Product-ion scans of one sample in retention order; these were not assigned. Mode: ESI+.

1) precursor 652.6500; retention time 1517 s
268.2993 12
280.2991 12
282.3151 8
284.2943 8
298.3097 23
309.2783 13
316.3201 6
354.3733 9
368.3881 4
616.6371 7
634.6481 100

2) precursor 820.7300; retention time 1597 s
520.4968 27
521.4988 49
522.5040 67
523.4911 64
546.5232 20
547.5220 32
548.5062 28
549.5197 32
574.5457 25
575.5291 38
577.5577 18
602.5656 23
603.5646 41
803.7838 100

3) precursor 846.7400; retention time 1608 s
546.4760 7
547.4579 11
548.4860 10
549.4868 21
550.4901 34
551.4610 35
572.4930 13
573.4753 18
574.4831 12
575.4843 13
600.4919 9
601.4697 15
811.7009 17
829.7333 100

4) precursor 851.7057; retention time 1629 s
547.4245 1
549.4336 3
569.4434 12
571.4536 21
572.4695 1
573.4924 2
575.4969 1
595.4720 16
596.6262 1
597.4521 14
601.5408 1
623.4947 12
851.7006 100

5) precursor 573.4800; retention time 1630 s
135.0899 18
149.0969 17
163.1840 16
175.1591 14
219.1944 15
237.2240 55
245.2017 25
263.2072 61
311.2479 41
319.2660 100
337.3049 32
481.4566 17
499.4667 42
517.4756 48

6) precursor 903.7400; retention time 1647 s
577.5137 1
597.4976 7
599.5324 14
600.5117 1
619.4880 3
621.4933 15
622.5151 2
623.5087 6
625.5112 6
647.4753 22
648.4417 2
649.4927 2
885.6948 2
903.7303 100

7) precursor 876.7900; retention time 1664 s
575.5717 21
576.5805 65
577.5696 86
578.5590 69
579.5346 68
601.5773 24
602.5817 88
603.5577 99
604.5765 10
605.6260 11
841.8169 16
858.9354 11
859.8325 100

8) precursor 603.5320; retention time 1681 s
135.0879 7
149.0824 5
165.1424 3
247.2162 16
265.2292 68
321.2474 15
339.2789 18
529.4746 12
603.5258 100

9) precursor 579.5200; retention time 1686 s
123.1590 11
135.1362 14
137.1595 10
239.3018 57
240.2520 40
247.2725 23
248.2779 23
265.2748 100
266.2650 94
313.3271 19
314.3077 20
321.3095 15
322.2866 19
504.6052 21

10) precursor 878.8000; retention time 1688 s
576.5522 7
577.5859 38
578.5837 100
579.5494 95
580.5433 8
581.5414 7
603.5825 16
604.5740 55
605.5515 66
861.8251 25

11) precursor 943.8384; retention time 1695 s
601.6018 14
602.5490 20
620.5749 16
621.6046 23
622.5496 15
643.5821 32
644.6017 39
645.6138 18
646.6096 25
883.9174 15
908.8779 11
925.8069 100
926.8669 72
943.8298 61

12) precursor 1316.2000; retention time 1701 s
1030.3752 5
1172.9768 5
1184.0613 4
1249.2872 4
1253.6331 6
1255.0072 6
1257.2925 10
1266.7887 6
1271.4539 6
1277.9847 9
1298.0569 100
1299.0897 67

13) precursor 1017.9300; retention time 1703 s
369.3252 100
493.4671 8
565.5003 7
647.5998 28
649.5781 61
729.6420 5

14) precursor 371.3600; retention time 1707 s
135.1183 31
162.1550 33
190.1720 36
204.1930 34
216.1796 37
230.1844 32
234.2084 34
243.1900 43
244.2356 100
258.2313 52
259.2525 33
260.2303 57
274.2887 49
288.2749 45

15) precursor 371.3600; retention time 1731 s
203.2606 27
215.2228 27
216.2113 40
230.2369 34
234.2512 36
243.2479 51
244.2371 100
257.3102 29
258.2892 66
259.2745 29
260.2711 66
274.2857 55
288.2820 59
314.2809 26

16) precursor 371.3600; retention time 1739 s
135.1530 37
161.1508 38
162.1835 36
190.1854 35
204.2114 38
216.1656 44
243.1974 42
244.2296 100
245.2173 37
258.2551 72
259.2322 39
260.2729 60
274.3187 46
288.2874 52

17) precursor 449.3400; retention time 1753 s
149.0230 33
150.0260 32
175.0940 14
231.9820 31
232.9844 53
244.0944 15
250.9945 49
259.8893 14
288.0446 39
289.0455 100
293.0041 26
306.0561 25
307.0573 58
317.9787 15

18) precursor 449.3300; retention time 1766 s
149.0234 40
150.0252 27
169.9654 21
187.9773 16
231.9830 36
232.9824 57
249.9922 19
250.9941 30
288.0431 34
289.0470 100
293.0053 36
306.0572 18
307.0585 57
318.9834 38

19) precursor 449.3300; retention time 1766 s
99.1089 21
141.1050 73
289.1583 33
290.2214 82
291.1409 100
293.0656 27
308.3093 24
309.2510 23
389.0959 19
390.1679 17
391.2354 29
393.0961 39
431.4246 71
432.3507 17

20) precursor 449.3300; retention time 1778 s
149.0234 43
150.0268 38
151.0277 18
169.9654 23
231.9839 20
232.9830 46
249.9920 26
250.9944 33
288.0463 35
289.0462 100
293.0046 30
306.0540 26
307.0560 59
318.9821 28

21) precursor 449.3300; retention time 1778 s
99.1329 29
141.0799 100
142.1816 58
289.2503 33
290.2443 100
291.2066 77
293.0175 27
308.1970 29
309.2172 35
391.1773 41
393.1156 66
430.7543 19
431.4016 59
432.2607 22

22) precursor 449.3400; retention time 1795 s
117.0849 17
149.0238 31
150.0259 29
231.9815 25
232.9828 37
249.9915 23
250.9921 26
288.0455 41
289.0467 100
293.0047 32
307.0562 40
317.9777 16
318.9847 21
341.8983 16

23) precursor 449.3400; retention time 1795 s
142.1350 63
289.2490 33
290.2768 95
291.2539 100
293.0330 32
308.2961 19
309.2604 14
389.3891 20
390.6731 19
391.3048 16
393.1733 46
403.4529 15
431.3723 48
432.3244 21

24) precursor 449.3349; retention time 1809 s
85.0875 17
99.1286 10
141.1350 29
142.0945 20
143.1391 11
289.2598 12
290.1038 29
291.1802 44
309.2194 16
388.8975 9
391.2657 12
393.1215 21
431.2419 32
449.3410 100

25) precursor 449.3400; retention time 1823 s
149.0232 55
150.0264 30
169.9648 17
193.7988 17
231.9824 39
232.9832 45
250.9944 31
288.0439 31
289.0458 100
293.0100 32
306.0508 20
307.0581 56
311.0116 23
318.9857 34

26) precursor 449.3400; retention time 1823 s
143.1886 16
288.9092 48
290.1451 74
291.1472 100
292.9754 20
308.1942 23
309.2847 30
367.0532 17
389.2135 44
391.1856 39
393.0799 53
430.6652 16
431.5180 43
432.2934 17

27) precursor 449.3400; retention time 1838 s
149.0230 44
150.0262 33
182.8577 17
231.9812 34
232.9836 47
249.9897 23
250.9942 24
288.0447 39
289.0466 100
292.0007 19
293.0055 26
306.0548 14
307.0559 63
407.6900 17

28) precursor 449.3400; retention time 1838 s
141.0633 92
290.1530 84
291.1819 100
292.0281 25
293.0431 33
308.2367 21
309.1243 59
367.1163 31
389.0783 25
391.1327 29
393.0823 62
413.5074 20
431.2995 29
432.1822 28

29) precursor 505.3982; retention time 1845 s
252.9838 15
361.8162 11
417.4520 10
420.0457 11
423.0581 13
428.9800 11
445.2726 42
446.0937 13
447.1174 59
463.2323 12
469.3401 19
487.1907 100
488.2483 48
496.9181 19

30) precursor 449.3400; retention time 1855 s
94.9537 17
149.0237 40
150.0260 26
231.9810 26
232.2731 15
232.9839 41
250.9933 34
288.0428 24
289.0459 100
293.0042 26
306.8448 17
307.0559 38
318.9834 23
324.7727 15

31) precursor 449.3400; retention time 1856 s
85.0781 40
99.0556 30
141.0937 100
142.1507 46
289.1237 29
290.2130 97
291.1602 85
293.0747 21
309.1180 36
367.0450 27
389.1703 27
391.2947 23
393.1042 67
431.3553 64

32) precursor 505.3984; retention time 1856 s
211.0870 13
329.2200 21
365.0325 15
387.0011 15
417.3595 14
422.9672 18
445.2348 56
447.1476 49
469.2539 18
486.5567 19
487.4974 75
488.3609 28
496.8710 39
505.4027 100

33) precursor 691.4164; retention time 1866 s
133.0855 5
301.1396 5
413.2657 12
631.4884 4
673.4979 100

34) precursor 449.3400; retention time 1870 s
85.1000 18
99.0264 9
141.1880 28
142.1338 35
289.2280 22
290.1720 26
291.2180 48
293.1281 10
308.2492 10
309.2001 18
389.2093 16
393.1630 21
431.3071 28
449.3447 100

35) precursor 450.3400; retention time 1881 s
104.9919 39
202.8913 27
224.9756 25
231.9403 39
232.9825 58
251.9912 36
258.8800 29
269.9026 28
290.0449 100
294.0051 43
307.0561 37
308.0569 79
337.2350 62
350.8012 26

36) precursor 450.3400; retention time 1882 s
141.1306 25
142.0978 40
309.1743 24
335.0344 21
369.0498 33
390.1126 64
391.0974 81
392.1572 59
392.9221 48
394.0587 23
406.2274 27
408.1124 21
432.3479 100
433.3316 67

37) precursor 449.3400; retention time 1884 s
85.1147 36
141.1250 100
142.1417 67
289.1069 71
290.1794 81
291.2373 73
308.1937 29
309.1638 49
367.0279 25
389.1479 33
391.2439 37
393.1800 38
431.3067 49
440.4174 20

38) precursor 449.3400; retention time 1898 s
149.0236 58
150.0262 33
156.9138 21
231.9825 39
232.9823 39
250.9954 36
288.0447 26
289.0467 100
293.0060 44
306.0525 27
307.0583 25
318.9817 30
340.0164 18
349.0936 19

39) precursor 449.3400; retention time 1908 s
96.0544 16
139.9486 15
149.0233 46
150.0262 26
231.9828 26
232.9837 51
249.9946 23
250.9936 23
289.0460 100
292.0016 16
293.0055 28
307.0566 52
310.2585 16
379.6734 14

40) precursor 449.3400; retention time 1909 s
99.1154 29
289.1967 44
290.2560 62
291.1595 100
293.1156 39
308.3059 24
309.2436 49
318.9106 20
367.3033 21
389.2799 27
391.1838 31
393.2202 27
431.2369 69
432.4339 24

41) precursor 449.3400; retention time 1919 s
149.0228 27
150.0259 27
172.9790 16
231.9805 30
232.9845 48
249.9931 16
250.9946 30
270.2814 17
288.0433 19
289.0458 100
293.0055 27
306.0550 18
307.0572 50
368.7624 15

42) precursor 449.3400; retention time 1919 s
141.1015 100
143.1802 22
289.1795 19
290.1321 52
291.1489 77
293.0983 17
308.1703 20
309.2728 39
331.1129 18
366.9288 24
389.0855 55
391.1400 37
393.2230 46
431.3333 62

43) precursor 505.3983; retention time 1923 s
329.1592 18
365.2456 17
387.2297 22
389.2561 16
419.8932 24
423.9761 15
444.9561 71
445.9364 19
447.1045 75
463.4961 15
469.3499 19
486.6656 16
487.3362 100
496.8350 51

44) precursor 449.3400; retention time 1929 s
149.0232 60
150.0268 42
169.9675 20
183.0107 20
201.9743 19
231.9834 26
232.9830 53
288.0434 31
289.0462 100
293.0039 43
307.0570 67
337.2370 29
430.7807 21
437.0693 20

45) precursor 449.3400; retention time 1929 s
141.1024 91
142.1834 56
143.1672 29
289.1488 50
290.1933 79
291.2404 100
308.3040 58
309.2820 42
333.0608 23
366.8723 24
388.9385 32
391.1100 39
393.1509 24
431.2777 91

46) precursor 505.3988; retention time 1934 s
329.2787 8
363.7452 8
385.1819 8
387.2046 8
389.1479 16
422.8751 18
445.2135 37
446.0630 8
447.1822 31
486.4490 9
487.4218 52
488.2116 17
496.9953 21
505.3977 100

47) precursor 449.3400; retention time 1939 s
149.0238 57
150.0268 43
151.0278 20
171.0709 18
226.9956 27
232.9838 38
249.9917 23
250.9928 43
288.0438 41
289.0457 100
290.0478 22
293.0054 24
307.0561 28
311.0183 19

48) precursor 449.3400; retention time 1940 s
85.1139 27
86.1088 19
99.1231 26
141.1504 91
284.9901 23
289.9942 100
291.0853 78
308.2087 25
309.2795 23
367.1112 24
389.3761 36
391.3369 29
393.1764 27
431.3094 66

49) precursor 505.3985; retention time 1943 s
341.1354 11
375.2568 10
386.9284 12
388.9839 12
420.0948 10
423.1381 16
445.1512 36
447.1710 39
461.3004 14
469.1855 18
470.2023 14
487.3076 100
488.3229 44
496.9666 21

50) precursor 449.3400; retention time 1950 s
149.0227 41
150.0269 31
183.9770 15
187.9742 14
231.9816 45
232.9814 53
250.9924 26
288.0440 27
289.0463 100
291.9998 21
293.0077 25
307.0551 46
318.9869 16
337.2292 16

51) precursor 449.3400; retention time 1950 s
141.1856 82
285.0554 25
289.1742 26
290.1804 79
291.1952 100
308.3393 32
309.2131 50
366.9809 25
389.0988 51
390.9552 38
391.9247 27
393.1210 54
431.3037 40
432.3111 24

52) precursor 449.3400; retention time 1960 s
94.0217 16
149.0232 45
150.0262 28
231.9824 37
232.9823 50
249.9900 25
250.9952 20
288.0435 24
289.0460 100
293.0060 25
306.0570 29
307.0561 36
318.9847 17
336.9953 17

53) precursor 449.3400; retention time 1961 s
141.1809 77
289.0507 29
290.1122 84
291.1626 100
292.0337 16
308.2825 14
309.1565 25
337.2274 15
389.1371 18
389.8691 16
391.1470 36
392.1652 20
393.1320 40
431.2422 61

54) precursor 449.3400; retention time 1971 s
149.0224 60
150.0260 36
154.9423 19
231.9831 52
232.9834 52
234.9582 17
249.9937 33
288.0444 35
289.0462 100
293.0016 30
307.0557 61
318.9840 23
364.7398 17
445.3452 18

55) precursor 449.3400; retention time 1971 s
141.0387 33
289.1601 7
290.1282 40
291.2105 34
292.1383 7
293.0701 9
308.2591 11
309.2389 14
367.2122 7
389.0868 10
391.1120 21
393.0678 17
431.3158 14
449.3413 100

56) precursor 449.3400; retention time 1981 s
104.8634 16
149.0230 68
150.0268 40
156.8783 18
184.1474 18
232.9834 61
250.9958 24
282.1089 22
288.0438 45
289.0465 100
292.0025 20
293.0067 34
307.0565 68
408.7241 16

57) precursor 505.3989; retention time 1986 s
329.2358 18
335.2674 15
364.6778 18
389.0852 15
420.1074 17
423.1086 31
424.0353 19
431.3800 23
445.3468 73
446.9455 66
469.3403 24
487.4635 100
488.3430 40
496.9936 45

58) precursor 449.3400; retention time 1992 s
142.1327 14
149.0234 35
150.0259 32
231.9798 23
232.9827 44
249.9923 15
250.9946 29
260.2028 14
289.0468 100
292.0033 16
293.0079 20
307.0569 43
318.9853 23
364.2204 15

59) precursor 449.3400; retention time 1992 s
85.0185 14
99.0834 13
142.1686 32
143.1679 8
288.9712 17
290.1529 32
291.1539 34
308.2068 8
389.0443 13
391.3054 8
392.9926 22
431.3906 17
432.2908 10
449.3463 100

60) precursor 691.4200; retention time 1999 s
133.0855 5
301.1411 14
413.2657 28
673.4979 100
691.4268 16

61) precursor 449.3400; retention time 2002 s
149.0231 23
150.0266 24
231.9830 29
232.9839 38
249.9924 23
288.0436 27
289.0457 100
292.0048 28
293.0064 22
306.0533 27
307.0572 44
318.9858 25
329.9113 16
337.2341 25

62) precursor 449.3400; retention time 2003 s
85.0745 47
142.1188 92
285.0718 46
289.3398 54
290.2187 78
291.1572 100
293.1002 42
309.2692 53
367.0586 46
389.1541 50
391.0706 50
392.9990 31
431.3082 47
432.3516 35

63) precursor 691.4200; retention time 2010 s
133.0851 5
301.1410 15
413.2660 28
673.4980 100
691.4207 16

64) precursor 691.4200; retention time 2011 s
301.1008 24
413.2074 100
673.5184 20
674.4312 5

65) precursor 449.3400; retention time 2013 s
149.0225 57
150.0257 29
231.9828 34
232.9831 43
249.9921 36
250.9953 44
288.0448 30
289.0454 100
293.0055 33
307.0554 42
337.2378 22
341.3765 22
365.3048 19
425.3041 18

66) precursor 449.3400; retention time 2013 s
85.0768 37
99.1063 36
141.0994 66
289.2042 58
290.2321 76
291.2397 100
293.0094 31
309.2121 28
367.0385 36
389.0343 47
391.0764 40
393.1727 32
431.3594 59
432.1372 34

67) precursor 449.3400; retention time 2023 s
146.0688 20
149.0231 65
150.0266 31
154.1959 16
219.0296 16
231.9819 30
232.9843 52
245.1072 17
250.9971 23
288.0428 29
289.0469 100
293.0055 40
307.0558 56
337.2336 35

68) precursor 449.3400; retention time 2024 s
141.1168 82
142.1150 92
289.2174 41
290.1584 100
291.1377 93
308.2125 31
309.1059 32
333.1597 23
367.0585 25
389.2010 24
390.4116 21
391.2144 32
393.0624 26
431.2678 58

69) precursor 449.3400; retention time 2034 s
128.9536 18
149.0224 59
150.0265 47
231.9841 19
232.9842 46
241.2309 18
249.9923 17
250.9961 35
288.0437 51
289.0461 100
293.0051 36
306.0539 24
307.0584 36
337.2326 28

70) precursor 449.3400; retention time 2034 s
85.0665 17
141.1137 27
142.1748 27
289.3430 10
290.1608 26
291.2499 32
308.2436 12
309.2414 14
388.7161 7
389.4064 11
393.1623 13
431.1729 27
432.2888 7
449.3455 100

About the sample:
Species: Homo sapiens
Acquired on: LTQ Velos ETD
Sample: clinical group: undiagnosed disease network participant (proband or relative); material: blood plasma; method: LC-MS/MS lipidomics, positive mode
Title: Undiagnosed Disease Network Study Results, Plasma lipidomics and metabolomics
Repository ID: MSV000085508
